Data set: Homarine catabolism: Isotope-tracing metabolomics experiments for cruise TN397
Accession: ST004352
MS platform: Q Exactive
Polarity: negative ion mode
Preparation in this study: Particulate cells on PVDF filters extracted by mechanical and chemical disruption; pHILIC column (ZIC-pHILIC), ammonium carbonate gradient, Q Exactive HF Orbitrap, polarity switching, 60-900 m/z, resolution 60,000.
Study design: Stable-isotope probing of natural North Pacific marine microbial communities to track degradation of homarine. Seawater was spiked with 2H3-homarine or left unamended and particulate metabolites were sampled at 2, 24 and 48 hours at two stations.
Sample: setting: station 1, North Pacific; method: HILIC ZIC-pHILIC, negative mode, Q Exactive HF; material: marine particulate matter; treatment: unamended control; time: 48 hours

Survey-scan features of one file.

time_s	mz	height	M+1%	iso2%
482	146.0351	9.9e4	-	-
482	158.0463	7.4e4	-	-
483	78.9542	1.5e5	-	-
483	61.0361	1.3e5	-	-
483	253.8835	9.5e4	-	-
483	71.0127	7.4e4	-	-
483	80.7276	5.4e4	-	-
484	279.9200	7.8e4	-	-
484	212.2361	5.6e4	-	-
485	138.0187	9.8e4	-	-
485	182.8243	3.4e5	-	-
485	61.0271	1.3e5	-	-
485	78.9051	9.4e4	-	-
486	61.0039	1.2e5	-	-
486	356.8756	8.4e4	-	-
486	81.1044	5.6e4	-	-
487	284.2677	8.5e4	-	-
487	127.0502	7.1e4	-	-
487	140.0456	7.0e4	-	-
489	96.9837	1.5e5	-	-
489	190.0729	7.8e4	-	-
489	256.8791	7.6e4	-	-
491	262.7386	1.1e5	-	-
492	96.9763	4.5e5	-	-
492	264.7367	1.2e5	-	-
493	61.0362	1.4e5	-	-
493	213.0735	9.4e4	-	-
493	235.1211	5.8e4	-	-
495	90.9702	1.4e5	-	-
496	115.0753	2.7e5	-	-
496	74.9926	1.5e5	-	-
496	101.0232	9.8e4	-	-
496	332.8597	8.5e4	-	-
496	330.8616	7.9e4	-	-
496	87.0188	6.9e4	-	-
496	171.1382	4.2e4	-	-
497	129.0911	9.6e4	-	-
498	172.9572	1.2e5	-	-
498	214.0794	7.8e4	-	-
498	135.9700	6.1e4	-	-
498	124.0600	5.7e4	-	-
498	129.0296	5.4e4	-	-
499	117.0183	6.5e4	-	-
499	176.9040	1.3e5	-	-
499	119.0604	7.1e4	-	-
499	101.0345	6.1e4	-	-
499	129.0547	5.2e4	-	-
500	61.0360	1.4e5	-	-
500	100.0029	5.5e4	-	-
501	134.0713	1.3e5	-	-
501	179.0568	7.3e4	-	-
501	108.0385	6.7e4	-	-
501	158.0463	5.4e4	-	-
501	137.0459	5.2e4	-	-
501	204.0886	4.1e4	-	-
503	68.0242	5.1e4	-	-
504	91.0389	5.4e4	-	-
504	148.0620	5.4e4	-	-
504	61.9863	5.0e4	-	-
504	356.8754	4.2e4	-	-
504	115.0502	3.8e4	-	-
505	82.9598	5.8e4	-	-
506	173.0460	7.3e4	-	-
506	138.0300	5.9e4	-	-
506	185.0825	5.5e4	-	-
506	119.0350	4.8e4	-	-
507	61.0173	4.3e5	-	-
510	73.0157	5.7e4	-	-
511	61.1154	2.2e5	-	-
512	174.9061	1.1e5	-	-
512	135.0554	8.2e4	-	-
512	61.0361	7.5e4	-	-
512	77.9684	6.6e4	-	-
513	76.9868	2.4e5	-	-
513	136.0394	6.8e4	-	-
513	110.0237	5.1e4	-	-
513	92.0324	4.7e4	-	-
513	471.9431	4.7e4	-	-
513	94.0035	4.6e4	-	-
513	96.9762	3.8e5	-	-
514	94.0399	7.5e4	-	-
514	98.0348	7.0e4	-	-
514	76.0028	6.6e4	-	-
514	115.0291	6.5e4	-	-
514	160.0620	5.9e4	-	-
514	199.0734	5.0e4	-	-
514	158.0715	4.6e4	-	-
514	164.0822	4.5e4	-	-
514	174.0666	4.0e4	-	-
514	228.0887	3.9e4	-	-
515	122.0349	3.1e5	-	-
515	87.0440	3.1e5	-	-
515	159.0667	2.4e5	-	-
515	84.0191	1.3e5	-	-
515	135.0666	8.5e4	-	-
515	119.0240	8.4e4	-	-
515	202.0730	8.2e4	-	-
515	187.0618	8.1e4	-	-
515	162.0777	7.9e4	-	-
515	161.0824	7.8e4	-	-
515	133.0397	7.4e4	-	-
515	179.0567	7.0e4	-	-
515	104.0242	6.7e4	-	-
515	156.0558	6.5e4	-	-
515	164.0457	6.3e4	-	-
515	137.0459	5.8e4	-	-
515	123.0665	5.7e4	-	-
515	165.0774	5.6e4	-	-
515	216.0888	5.2e4	-	-
515	117.0189	4.8e4	-	-
515	143.0352	4.7e4	-	-
515	136.9903	3.9e4	-	-
516	152.0457	9.0e4	-	-
516	119.0604	7.9e4	-	-
516	225.0891	6.8e4	-	-
516	184.0621	6.4e4	-	-
516	74.9607	6.4e4	-	-
516	242.1037	5.9e4	-	-
516	201.0776	4.7e4	-	-
516	99.0552	4.5e4	-	-
517	218.8959	4.3e4	-	-
517	185.9490	4.0e4	-	-
518	142.0401	4.3e4	-	-
518	239.1064	4.1e4	-	-
519	61.0015	2.2e5	-	-
519	61.0036	5.8e4	-	-
519	124.0599	3.8e4	-	-
519	284.2678	3.8e4	-	-
521	182.9294	1.5e5	-	-
521	136.8906	1.4e5	-	-
521	184.9267	5.8e4	-	-
521	183.0669	5.1e4	-	-
521	73.0157	3.8e4	-	-
521	96.9206	3.8e4	-	-
522	140.0455	7.2e4	-	-
522	191.0931	4.5e4	-	-
523	155.9103	2.7e5	-	-
523	159.9046	7.1e4	-	-
523	84.0272	5.5e4	-	-
523	157.0113	4.7e4	-	-
524	134.8936	3.7e5	-	-
524	61.0273	7.1e4	-	-
524	167.8359	6.0e4	-	-
524	292.0050	4.3e4	-	-
525	214.0809	5.8e4	-	-
526	125.0346	1.1e5	-	-
526	136.8765	9.1e4	-	-
527	180.0520	1.5e5	-	-
527	480.9093	3.8e4	-	-
528	61.0174	2.1e5	-	-
528	135.0301	5.7e4	-	-
528	185.9489	5.6e4	-	-
528	82.9598	4.2e4	-	-
528	191.0567	4.1e4	-	-
528	156.9111	3.9e4	-	-
529	242.1037	4.5e4	-	-
529	150.0300	4.2e4	-	-
530	157.9074	2.4e5	11	-
530	209.9337	1.1e5	-	-
530	95.9749	9.0e4	-	-
530	314.9057	5.6e4	-	-
530	178.0537	4.2e4	-	-
531	244.0825	1.7e5	-	-
531	117.0185	4.5e4	-	-
532	96.9208	6.8e4	-	-
532	169.8332	5.4e4	-	-
532	331.9190	4.3e4	-	-
533	61.0015	1.7e5	-	-
533	138.8743	8.6e4	-	-
533	61.0271	6.6e4	-	-
533	407.1562	6.2e4	-	-
533	129.0295	4.3e4	-	-
534	170.9962	8.2e4	-	-
534	211.9309	5.5e4	-	-
535	61.0430	4.3e4	-	-
536	61.0359	8.1e4	-	-
536	188.0928	5.3e4	-	-
536	139.0503	4.8e4	-	-
536	128.8996	3.9e4	-	-
537	130.9562	3.0e5	-	-
537	151.0252	1.7e5	-	-
537	186.0434	5.7e4	-	-
537	151.0616	5.6e4	-	-
537	210.0781	5.4e4	-	-
537	204.0883	4.3e4	-	-
537	101.0345	3.9e4	-	-
537	154.9465	3.8e4	-	-
538	132.9533	1.2e5	-	-
538	312.9085	9.3e4	-	-
538	61.0044	6.4e4	-	-
538	178.0536	4.6e4	-	-
539	210.9313	4.1e5	-	-
539	135.8937	5.1e4	-	-
539	471.9431	4.8e4	-	-
540	330.9191	1.4e5	-	-
540	247.0606	7.5e4	-	-
540	133.0145	7.4e4	-	-
540	288.9089	6.6e4	-	-
540	332.9162	6.6e4	-	-
540	258.9210	5.3e4	-	-
540	328.1689	5.2e4	-	-
540	135.9699	4.6e4	-	-
541	286.9120	1.4e5	-	-
541	232.9244	6.8e4	-	-
541	188.0152	5.5e4	-	-
541	179.0566	4.8e4	-	-
542	186.0182	1.4e5	-	-
542	96.9207	7.1e4	-	-
543	188.0571	4.0e4	-	-
543	110.0236	3.9e4	-	-
544	198.0780	9.0e4	-	-
544	166.0614	6.2e4	-	-
544	146.0543	5.4e4	-	-
544	174.0665	3.9e4	-	-
545	92.9587	7.1e4	-	-
545	123.0189	6.3e4	-	-
545	120.0192	6.3e4	-	-
545	133.0590	5.7e4	-	-
545	73.0157	5.1e4	-	-
545	94.0399	4.3e4	-	-
545	109.0508	4.0e4	-	-
546	172.0276	1.1e5	-	-
546	76.0028	7.1e4	-	-
546	174.0777	6.1e4	-	-
546	119.0353	4.2e4	-	-
546	132.0193	4.1e4	-	-
546	196.8011	3.9e4	-	-
547	134.8643	4.4e4	-	-
548	196.0645	2.0e5	-	-
548	116.0010	4.1e4	-	-
549	94.9239	3.6e5	-	-
549	257.9391	2.1e5	-	-
550	248.0533	2.6e5	-	-
551	61.0363	7.2e4	-	-
551	61.0270	6.3e4	-	-
552	96.9209	8.0e4	-	-
552	146.0350	7.8e4	-	-
552	132.8668	6.8e4	-	-
552	139.9371	4.5e4	-	-
552	131.0433	3.8e4	-	-
552	123.0553	1.9e5	-	-
552	142.0401	5.7e4	-	-
552	201.0775	4.6e4	-	-
553	150.0299	4.2e4	-	-
555	195.0437	4.5e4	-	-
556	213.0734	5.8e4	-	-
556	61.0365	4.5e4	-	-
559	96.9209	6.9e4	-	-
559	61.0270	4.4e4	-	-
560	262.0965	4.4e4	-	-
562	61.0018	1.5e5	-	-
563	174.0246	4.3e4	-	-
567	123.9482	8.0e4	-	-
569	156.0559	4.5e4	-	-
570	107.0432	2.8e5	-	-
570	183.9509	4.5e4	-	-
575	112.0141	5.8e4	-	-
575	61.0174	2.1e5	-	-
575	210.0591	5.2e4	-	-
577	112.9220	1.2e5	-	-
577	93.0195	6.2e4	-	-
577	151.0616	4.4e4	-	-
578	61.0166	3.5e5	-	-
578	259.9361	7.2e4	-	-
579	97.0183	4.1e4	-	-
581	194.8034	4.9e4	-	-
582	99.0188	1.1e5	-	-
583	109.9409	5.5e4	-	-
583	166.0613	3.8e4	-	-
584	214.0804	3.8e4	-	-
585	155.0011	1.9e5	-	-
589	94.9239	3.8e5	-	-
590	112.9981	1.8e5	-	-
590	215.0094	4.3e4	-	-
591	87.9714	4.6e5	-	-
591	91.0290	4.1e5	-	-
591	107.0432	3.1e5	-	-
591	110.0349	2.5e5	-	-
591	122.0349	2.4e5	-	-
591	124.0505	2.2e5	-	-
591	93.0082	2.1e5	-	-
591	104.0242	7.7e4	-	-
591	184.0621	6.5e4	-	-
591	216.0887	6.0e4	-	-
591	84.0272	5.5e4	-	-
591	131.0007	5.3e4	-	-
591	146.0543	4.2e4	-	-
591	139.0504	3.9e4	-	-
591	115.0290	3.8e4	-	-
591	135.0553	3.8e4	-	-
591	201.0776	3.7e4	-	-
592	173.0460	7.2e4	-	-
592	160.0508	6.3e4	-	-
592	195.0437	5.6e4	-	-
592	116.0010	5.2e4	-	-
592	160.0274	4.7e4	-	-
593	244.0826	2.3e5	-	-
593	187.0971	5.7e4	-	-
593	410.9846	4.1e4	-	-
594	107.0432	2.6e5	-	-
594	250.0487	6.8e4	-	-
596	61.0166	2.6e5	-	-
598	61.0174	1.1e5	-	-
598	87.0440	8.7e4	-	-
599	130.0400	3.5e5	7	-
599	107.0433	3.4e5	-	-
599	122.0348	2.7e5	-	-
599	66.0085	2.5e5	-	-
599	80.0242	1.3e5	-	-
599	99.0188	1.2e5	-	-
599	195.0438	5.0e4	-	-
599	151.0616	3.8e4	-	-
599	143.0353	3.8e4	-	-
599	119.0353	3.8e4	-	-
600	96.9761	1.1e5	-	-
600	185.0825	4.6e4	-	-
601	122.0348	2.0e5	-	-
603	289.0697	2.3e5	12	38
604	76.9868	1.3e5	-	-
604	105.0181	6.8e4	-	-
604	145.0165	4.0e4	-	-
608	155.0106	4.2e4	-	-
609	135.9441	3.8e5	-	-
611	94.9239	3.6e5	-	-
611	123.9482	1.7e5	-	-
612	132.0557	4.1e5	-	-
612	91.0290	3.5e5	-	-
612	150.0300	4.4e4	-	-
612	216.0887	4.1e4	-	-
613	61.0011	9.8e4	-	-
615	92.0242	4.0e5	-	-
615	94.0035	5.9e4	-	-
615	160.0275	3.8e4	-	-
617	144.8687	9.9e4	-	-
620	129.8919	8.5e4	-	-
620	696.6660	4.1e4	-	-
622	61.0166	1.6e5	-	-
623	154.9930	5.3e4	-	-
625	91.0290	2.4e5	-	-
625	154.0170	1.1e5	-	-
626	134.8825	6.2e4	-	-
628	61.0172	9.8e4	-	-
628	514.9941	4.1e4	-	-
630	123.9482	2.3e5	-	-
634	122.0348	1.4e5	-	-
635	167.0202	1.1e5	-	-
635	332.4785	5.0e4	-	-
637	110.9249	2.6e5	-	-
637	307.1036	6.0e4	-	-
637	178.9488	4.0e4	-	-
638	125.9453	2.8e5	-	-
638	246.9822	1.9e5	-	-
638	245.0431	1.7e5	-	-
638	438.4848	5.7e4	-	-
638	838.6717	5.4e4	-	-
639	409.9861	1.6e5	-	-
639	61.0167	9.7e4	-	-
639	597.4946	8.1e4	-	-
639	519.9868	4.6e4	-	-
639	783.0061	3.8e4	-	-
641	330.4813	1.8e5	-	-
641	277.0929	1.6e5	21	-
641	490.4896	1.2e5	-	-
641	110.9157	7.1e4	-	-
641	677.0002	5.9e4	59	60
641	434.4908	5.5e4	-	-
641	658.0010	4.3e4	-	-
641	516.6581	4.3e4	-	-
641	731.9996	4.2e4	-	-
641	544.4915	4.2e4	-	-
641	659.9978	4.0e4	-	-
641	697.3308	3.9e4	-	-
642	106.9216	2.2e5	-	-
642	250.9763	2.2e5	-	-
642	135.0288	1.6e5	-	-
642	623.9960	1.0e5	-	-
642	358.9802	1.0e5	-	-
642	488.4927	8.1e4	-	-
642	695.3337	7.2e4	-	-
642	598.4934	6.4e4	-	-
642	695.9993	5.6e4	-	-
642	517.3242	5.0e4	-	-
642	599.4920	4.7e4	-	-
642	541.4957	4.5e4	-	-
642	499.6568	4.4e4	-	-
642	571.9916	4.3e4	-	-
642	405.9923	4.0e4	-	-
643	123.9482	3.3e5	-	-
643	110.9249	2.9e5	-	-
643	356.9830	2.1e5	-	-
643	464.9864	1.9e5	-	-
643	91.9655	1.5e5	-	-
643	305.9768	1.2e5	-	-
643	596.4958	1.0e5	-	-
643	838.0063	1.0e5	69	-
643	489.4913	9.1e4	-	-
643	435.4891	8.6e4	-	-
643	624.9948	7.9e4	-	-
643	381.4876	7.8e4	-	-
643	694.0011	7.7e4	-	-
